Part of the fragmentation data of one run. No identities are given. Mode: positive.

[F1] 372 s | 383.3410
114.068 (4)
130.062 (13)
144.083 (100)
145.091 (6)
156.079 (5)
157.085 (4)
158.100 (11)
168.084 (9)
169.094 (8)
170.101 (22)
183.105 (5)
184.115 (11)
185.121 (5)
198.127 (5)
354.314 (53)
355.317 (19)
356.306 (5)
366.315 (87)
367.317 (22)

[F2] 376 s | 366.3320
95.090 (5)
109.105 (4)
113.062 (4)
130.068 (100)
131.071 (6)
131.093 (6)
135.084 (4)
139.069 (8)
144.084 (11)
149.104 (5)
151.117 (4)
153.101 (4)
170.111 (6)
187.156 (6)
209.134 (4)
209.155 (5)
233.029 (4)
257.143 (6)
275.140 (8)
279.234 (6)
313.114 (5)
349.307 (10)
350.304 (8)
364.274 (5)

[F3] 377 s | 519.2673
104.108 (14)
125.002 (9)
146.984 (5)
168.047 (6)
170.019 (7)
176.993 (20)
184.075 (100)
185.066 (7)
195.004 (73)
301.145 (5)
325.207 (4)
325.275 (37)
326.284 (10)
403.297 (7)
421.308 (33)
422.305 (7)
427.191 (6)
427.224 (6)
459.247 (10)
519.273 (18)

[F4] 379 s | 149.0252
111.044 (7)
121.031 (100)
122.034 (14)
149.025 (94)

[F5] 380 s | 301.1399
105.069 (6)
131.090 (5)
149.054 (5)
152.094 (3)
165.045 (3)
167.042 (3)
167.069 (7)
172.957 (4)
198.017 (3)
200.027 (3)
202.000 (7)
215.001 (3)
215.029 (6)
215.981 (3)
217.048 (3)
235.050 (3)
242.156 (3)
245.087 (5)
253.073 (4)
257.138 (3)
261.051 (3)
268.980 (3)
269.010 (4)
271.086 (19)
272.054 (3)
272.094 (8)
297.072 (2)
301.139 (100)

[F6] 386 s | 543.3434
104.091 (5)
104.111 (34)
146.983 (18)
184.075 (13)
341.307 (10)
487.277 (100)
488.251 (6)
488.282 (13)

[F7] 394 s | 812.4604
184.074 (100)
185.076 (6)
207.112 (12)
216.098 (5)
235.108 (24)
236.113 (8)
294.138 (4)
348.192 (12)
520.240 (14)
521.241 (8)
633.327 (8)
746.403 (5)
810.605 (5)

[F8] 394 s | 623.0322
204.974 (5)
289.943 (9)
290.927 (5)
291.943 (5)
301.139 (4)
309.951 (6)
331.956 (16)
333.946 (5)
351.961 (11)
353.957 (8)
391.972 (4)
393.971 (25)
395.964 (5)
413.981 (16)
415.972 (17)
455.991 (20)
457.985 (6)
475.995 (23)
477.988 (35)
478.988 (6)
540.006 (100)
541.008 (11)
558.017 (36)
623.033 (88)

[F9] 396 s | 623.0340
245.939 (4)
269.940 (5)
289.943 (9)
290.927 (5)
291.939 (5)
311.951 (4)
331.950 (12)
333.950 (4)
349.966 (5)
351.960 (10)
353.959 (6)
393.970 (26)
395.961 (4)
413.978 (16)
415.972 (12)
455.987 (23)
457.974 (6)
475.994 (20)
477.990 (35)
478.984 (6)
540.006 (100)
541.010 (12)
558.015 (32)
623.030 (91)

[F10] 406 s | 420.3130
119.053 (16)
123.044 (19)
136.078 (100)
137.073 (4)
147.040 (23)
165.057 (58)
166.058 (7)
182.081 (31)
183.086 (7)

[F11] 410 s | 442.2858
136.078 (100)
184.083 (55)
203.087 (45)
203.172 (47)
205.102 (40)
329.187 (42)
437.011 (38)

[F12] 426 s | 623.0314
168.008 (4)
248.977 (4)
269.939 (4)
274.925 (4)
289.944 (7)
329.957 (5)
331.953 (13)
351.960 (7)
353.952 (4)
393.971 (22)
411.978 (4)
413.976 (16)
415.965 (11)
416.962 (4)
455.990 (18)
457.979 (6)
475.993 (22)
477.987 (35)
478.993 (5)
539.877 (4)
540.005 (100)
541.006 (13)
558.019 (28)
623.034 (87)

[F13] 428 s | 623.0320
269.937 (7)
287.940 (4)
289.943 (6)
290.922 (5)
292.923 (4)
331.948 (14)
333.946 (4)
351.954 (7)
373.964 (4)
393.967 (21)
395.966 (5)
411.977 (5)
413.975 (16)
415.972 (12)
455.982 (18)
457.987 (7)
475.992 (20)
477.987 (34)
478.976 (4)
478.997 (5)
540.005 (93)
541.010 (13)
557.949 (6)
558.015 (33)
623.031 (100)

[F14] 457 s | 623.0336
204.974 (5)
245.936 (5)
247.933 (4)
269.931 (5)
274.938 (5)
287.947 (7)
289.942 (8)
291.940 (6)
331.950 (12)
349.964 (4)
351.960 (12)
353.960 (7)
373.959 (4)
391.966 (4)
393.969 (20)
395.973 (6)
413.977 (15)
415.971 (15)
455.983 (23)
457.982 (5)
475.996 (21)
477.987 (35)
478.985 (7)
540.006 (97)
541.008 (16)
558.019 (32)
559.022 (5)
623.032 (100)

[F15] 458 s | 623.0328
125.996 (5)
269.938 (7)
274.934 (5)
287.947 (5)
289.947 (10)
290.927 (7)
291.943 (8)
311.947 (5)
329.965 (5)
331.955 (13)
349.961 (5)
351.960 (11)
352.943 (4)
353.950 (7)
393.969 (24)
413.974 (13)
415.971 (13)
455.984 (23)
457.979 (7)
475.993 (23)
477.988 (40)
478.982 (5)
540.005 (100)
541.010 (14)
558.018 (31)
623.032 (86)

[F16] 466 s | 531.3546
144.086 (4)
159.098 (6)
181.077 (4)
188.073 (9)
189.076 (6)
205.059 (5)
205.109 (5)
210.065 (6)
227.080 (32)
228.082 (5)
392.363 (6)
489.217 (5)
489.311 (100)
490.316 (29)
531.348 (94)

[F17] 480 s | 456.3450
97.089 (2)
156.108 (3)
166.164 (9)
189.126 (3)
241.108 (2)
245.190 (6)
257.175 (3)
270.146 (2)
284.197 (6)
297.186 (14)
298.181 (3)
299.232 (9)
313.252 (50)
314.254 (9)
326.210 (5)
326.246 (4)
340.262 (18)
341.268 (4)
344.219 (3)
353.249 (3)
356.293 (5)
382.276 (14)
383.273 (4)
400.285 (9)
401.284 (6)
410.322 (7)
411.337 (5)
456.346 (100)

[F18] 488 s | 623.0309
204.977 (4)
245.937 (5)
267.940 (5)
269.936 (6)
287.951 (8)
289.944 (6)
291.939 (5)
309.940 (5)
331.950 (12)
333.946 (5)
351.961 (11)
353.952 (4)
373.964 (6)
393.914 (4)
393.972 (33)
413.979 (15)
415.970 (15)
416.960 (5)
455.988 (22)
457.986 (5)
475.996 (18)
477.986 (43)
478.987 (7)
539.915 (9)
540.006 (100)
541.005 (10)
558.015 (39)
623.031 (82)

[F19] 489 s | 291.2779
96.069 (1)
107.065 (3)
108.065 (3)
109.079 (24)
110.087 (2)
120.083 (1)
121.075 (5)
122.085 (5)
134.102 (1)
135.094 (3)
136.107 (1)
137.112 (1)
138.120 (1)
150.116 (1)
151.130 (1)
192.170 (1)
224.231 (1)
248.230 (1)
263.252 (3)
274.259 (2)
275.257 (2)
276.253 (4)
277.255 (1)
291.277 (100)

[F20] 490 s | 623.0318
204.972 (5)
245.934 (5)
247.930 (5)
248.982 (5)
274.932 (5)
287.952 (5)
289.942 (9)
291.941 (5)
311.954 (5)
331.952 (12)
333.931 (6)
351.959 (8)
352.940 (5)
391.971 (4)
393.969 (31)
413.976 (20)
415.971 (19)
455.986 (21)
456.992 (4)
457.980 (9)
475.986 (22)
477.985 (47)
478.972 (8)
540.004 (98)
541.010 (17)
558.017 (35)
559.014 (4)
623.031 (100)

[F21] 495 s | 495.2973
158.971 (9)
184.076 (8)
184.893 (8)
240.260 (7)
268.305 (12)
270.304 (8)
493.204 (4)
495.293 (100)

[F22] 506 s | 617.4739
153.140 (10)
163.154 (8)
165.132 (9)
190.987 (10)
195.073 (13)
195.101 (16)
216.925 (12)
235.124 (9)
254.908 (8)
284.085 (8)
317.188 (9)
331.948 (10)
334.341 (8)
335.168 (10)
335.217 (43)
336.226 (10)
351.963 (11)
354.944 (9)
391.976 (8)
393.974 (13)
395.879 (9)
396.942 (8)
475.993 (20)
477.982 (29)
540.001 (30)
558.029 (22)
615.440 (9)
617.472 (100)

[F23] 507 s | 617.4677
100.086 (13)
191.952 (10)
192.114 (10)
195.103 (45)
196.101 (13)
208.127 (10)
285.954 (13)
287.197 (11)
331.961 (13)
332.692 (12)
332.962 (10)
333.947 (12)
335.220 (100)
336.220 (24)
351.960 (24)
393.964 (16)
411.504 (10)
413.970 (13)
455.994 (15)
477.989 (24)
520.010 (13)
539.904 (12)
539.972 (27)
540.017 (43)
558.012 (13)
571.318 (11)
615.428 (16)
617.470 (86)

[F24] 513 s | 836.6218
146.982 (22)
184.073 (100)
185.078 (10)
207.999 (6)
226.955 (16)
649.521 (4)
650.590 (5)
651.487 (5)
652.547 (8)
652.588 (10)
653.529 (6)
653.594 (8)
653.625 (7)
776.586 (12)
777.543 (4)
777.589 (11)
778.593 (4)
833.570 (5)
833.650 (4)
834.640 (4)
836.614 (5)

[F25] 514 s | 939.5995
126.006 (1)
140.075 (1)
146.981 (1)
151.067 (1)
183.990 (1)
184.072 (17)
184.886 (1)
185.076 (1)
226.951 (4)
305.972 (1)
362.906 (1)
416.180 (1)
528.306 (1)
603.536 (1)
620.284 (1)
625.536 (1)
637.388 (1)
657.535 (1)
661.414 (1)
808.494 (1)
808.590 (1)
937.587 (4)
937.789 (1)
939.597 (100)

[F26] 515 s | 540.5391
128.956 (19)
135.000 (17)
159.048 (16)
174.122 (20)
184.874 (16)
200.910 (17)
200.946 (100)
256.261 (22)
264.262 (34)
538.525 (24)

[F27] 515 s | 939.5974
146.983 (1)
184.074 (17)
185.079 (2)
226.950 (2)
305.980 (1)
661.389 (1)
937.461 (1)
937.582 (2)
939.598 (100)

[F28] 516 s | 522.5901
107.965 (28)
135.001 (33)
182.895 (27)
184.078 (20)
184.893 (41)
252.877 (42)
268.258 (23)
268.298 (100)
272.295 (39)
296.331 (73)
298.335 (41)
454.374 (23)
506.564 (23)

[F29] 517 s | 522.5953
184.078 (3)
184.883 (3)
185.882 (2)
231.062 (2)
252.877 (4)
268.260 (3)
268.294 (8)
270.301 (5)
271.308 (2)
296.298 (2)
296.336 (3)
297.305 (2)
298.347 (5)
506.532 (3)
506.564 (3)
522.595 (100)

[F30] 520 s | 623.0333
269.943 (7)
287.948 (5)
289.946 (11)
290.925 (10)
329.953 (7)
331.949 (12)
333.952 (6)
341.197 (6)
351.955 (6)
353.953 (5)
371.971 (4)
373.962 (5)
391.979 (5)
393.968 (21)
395.972 (6)
411.977 (6)
413.978 (13)
414.964 (6)
415.972 (14)
455.991 (21)
457.990 (7)
475.989 (26)
477.992 (40)
540.008 (100)
541.000 (7)
558.011 (30)
558.998 (5)
623.035 (85)

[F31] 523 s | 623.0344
236.243 (6)
264.272 (17)
287.950 (13)
289.948 (14)
290.932 (7)
311.944 (6)
329.957 (6)
331.951 (7)
351.959 (9)
373.958 (7)
391.973 (5)
393.966 (33)
394.965 (6)
413.973 (25)
415.977 (21)
416.962 (8)
455.996 (13)
457.979 (7)
475.995 (28)
477.990 (38)
494.014 (7)
539.898 (10)
540.006 (100)
541.007 (14)
558.019 (36)
559.027 (5)
621.451 (7)
623.029 (92)

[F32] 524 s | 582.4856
102.058 (3)
118.078 (3)
146.994 (3)
158.968 (5)
172.979 (3)
176.068 (4)
181.096 (3)
184.070 (3)
184.891 (5)
242.843 (4)
243.019 (3)
243.957 (3)
244.978 (5)
245.152 (4)
250.264 (3)
252.270 (3)
259.951 (3)
262.256 (7)
264.263 (9)
268.191 (3)
273.167 (3)
281.264 (3)
301.140 (5)
346.789 (3)
456.314 (3)
488.520 (3)
534.495 (3)
582.483 (100)

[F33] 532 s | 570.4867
158.963 (8)
164.920 (6)
184.890 (16)
200.951 (12)
207.035 (6)
226.954 (18)
243.138 (7)
250.182 (7)
250.254 (8)
252.876 (13)
311.290 (9)
385.183 (6)
526.945 (5)
567.269 (6)
567.415 (6)
568.392 (8)
568.579 (6)
570.479 (100)

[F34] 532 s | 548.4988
160.079 (5)
165.130 (6)
177.055 (5)
216.925 (14)
238.252 (8)
250.249 (100)
251.223 (5)
251.258 (27)
262.261 (5)
268.269 (23)
382.321 (5)
411.306 (6)
505.397 (6)
545.589 (5)

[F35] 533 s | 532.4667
107.106 (3)
158.966 (12)
185.886 (3)
226.918 (2)
226.955 (2)
287.845 (2)
294.942 (3)
532.465 (100)

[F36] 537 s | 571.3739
109.105 (5)
123.117 (5)
129.068 (22)
162.052 (7)
184.891 (14)
200.957 (19)
207.115 (12)
233.089 (5)
238.264 (5)
247.225 (5)
250.262 (6)
252.862 (10)
283.277 (6)
289.110 (15)
299.132 (6)
532.453 (8)
568.563 (17)
569.453 (8)
569.571 (10)
569.619 (7)
571.375 (100)

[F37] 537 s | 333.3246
122.090 (4)
123.090 (23)
136.087 (4)
206.872 (4)
318.299 (6)
319.177 (5)
331.202 (5)
333.323 (100)

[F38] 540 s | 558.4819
135.001 (3)
158.967 (15)
176.067 (2)
184.888 (3)
216.922 (8)
218.924 (6)
226.876 (2)
226.946 (7)
252.265 (2)
256.261 (4)
264.267 (12)
265.262 (6)
280.261 (3)
282.272 (17)
283.285 (4)
284.808 (2)
294.901 (3)
300.252 (3)
300.285 (10)
301.286 (4)
318.304 (4)
520.476 (3)
538.443 (3)
538.518 (5)
539.523 (6)
540.391 (2)
540.479 (5)
558.482 (100)

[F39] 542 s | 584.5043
135.005 (5)
158.999 (4)
178.068 (3)
184.891 (5)
200.949 (5)
205.049 (3)
224.120 (3)
226.931 (3)
226.951 (3)
244.853 (4)
252.883 (4)
264.222 (3)
264.266 (22)
282.277 (6)
584.499 (100)

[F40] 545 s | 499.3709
271.164 (13)
273.178 (100)
274.181 (14)
499.371 (5)

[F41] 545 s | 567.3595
158.962 (5)
226.953 (8)
271.161 (7)
273.178 (100)
274.183 (15)
499.370 (16)
500.375 (6)

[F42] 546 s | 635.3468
226.955 (7)
271.164 (9)
273.179 (100)
274.184 (19)
499.374 (27)
500.378 (9)

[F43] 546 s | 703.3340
226.949 (8)
271.163 (6)
273.179 (100)
274.182 (12)
499.369 (59)
500.379 (14)
501.378 (4)

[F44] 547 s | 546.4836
134.990 (1)
184.896 (1)
202.962 (1)
216.918 (1)
239.076 (1)
262.251 (1)
264.271 (2)
265.265 (1)
285.802 (1)
333.202 (1)
363.918 (1)
529.464 (1)
546.483 (100)

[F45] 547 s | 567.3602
158.966 (13)
184.889 (5)
226.953 (21)
271.165 (8)
273.122 (4)
273.180 (100)
274.180 (17)
499.374 (14)
500.382 (7)

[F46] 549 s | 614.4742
103.041 (4)
134.016 (4)
158.969 (4)
268.168 (5)
271.165 (5)
273.180 (16)
546.400 (10)
546.484 (100)
547.489 (42)
548.489 (8)

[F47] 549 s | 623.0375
158.963 (7)
168.006 (7)
204.979 (6)
216.925 (9)
226.954 (22)
248.980 (11)
250.901 (6)
273.178 (15)
287.948 (12)
289.940 (7)
290.927 (11)
329.961 (7)
331.945 (14)
351.953 (9)
373.957 (10)
393.969 (28)
395.972 (11)
413.965 (20)
415.970 (12)
455.984 (28)
457.985 (16)
475.993 (28)
477.986 (42)
539.888 (8)
540.004 (99)
541.000 (20)
558.016 (33)
623.035 (100)

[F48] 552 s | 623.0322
226.952 (9)
269.935 (8)
287.945 (9)
289.939 (11)
290.935 (9)
291.942 (9)
292.931 (11)
311.943 (9)
331.957 (16)
333.948 (8)
340.354 (8)
351.961 (16)
391.971 (10)
393.966 (30)
395.975 (9)
413.976 (13)
415.963 (15)
455.984 (33)
457.980 (14)
475.953 (8)
475.994 (30)
477.985 (42)
540.006 (100)
541.005 (12)
557.964 (11)
558.016 (39)
602.021 (8)
623.032 (99)

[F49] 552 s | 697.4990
107.084 (8)
149.138 (6)
199.016 (6)
219.102 (11)
219.144 (5)
220.097 (8)
226.961 (6)
261.194 (8)
265.135 (6)
273.139 (5)
275.136 (7)
325.211 (5)
355.179 (10)
357.199 (7)
373.198 (14)
397.197 (5)
397.228 (21)
398.236 (9)
400.253 (8)
415.241 (45)
416.256 (9)
499.369 (8)
557.401 (8)
639.477 (5)
679.477 (13)
680.499 (8)
695.477 (13)
697.502 (100)

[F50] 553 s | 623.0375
158.969 (8)
216.925 (14)
226.953 (15)
248.914 (7)
273.180 (11)
289.943 (10)
291.947 (7)
292.931 (11)
309.947 (6)
331.954 (26)
343.225 (6)
351.962 (12)
352.953 (6)
353.961 (11)
373.958 (7)
393.966 (17)
413.969 (12)
415.976 (12)
455.981 (20)
475.992 (30)
476.990 (7)
477.992 (44)
478.976 (10)
540.010 (80)
541.010 (23)
542.034 (7)
558.014 (40)
623.033 (100)

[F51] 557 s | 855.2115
158.962 (3)
164.921 (1)
167.063 (3)
216.911 (2)
223.055 (2)
224.058 (2)
226.952 (4)
273.199 (2)
285.010 (1)
286.990 (1)
299.064 (5)
300.056 (2)
301.063 (2)
311.910 (2)
320.951 (1)
355.062 (3)
356.072 (4)
357.052 (4)
358.056 (3)
359.026 (2)
359.956 (2)
360.026 (2)
361.033 (2)
373.098 (2)
431.043 (2)
495.124 (2)
852.672 (2)
855.207 (100)

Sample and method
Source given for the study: animalia
Acquired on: maXis
Preparation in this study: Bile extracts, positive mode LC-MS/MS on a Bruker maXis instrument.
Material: bile
Method: positive mode LC-MS/MS, maXis
Study: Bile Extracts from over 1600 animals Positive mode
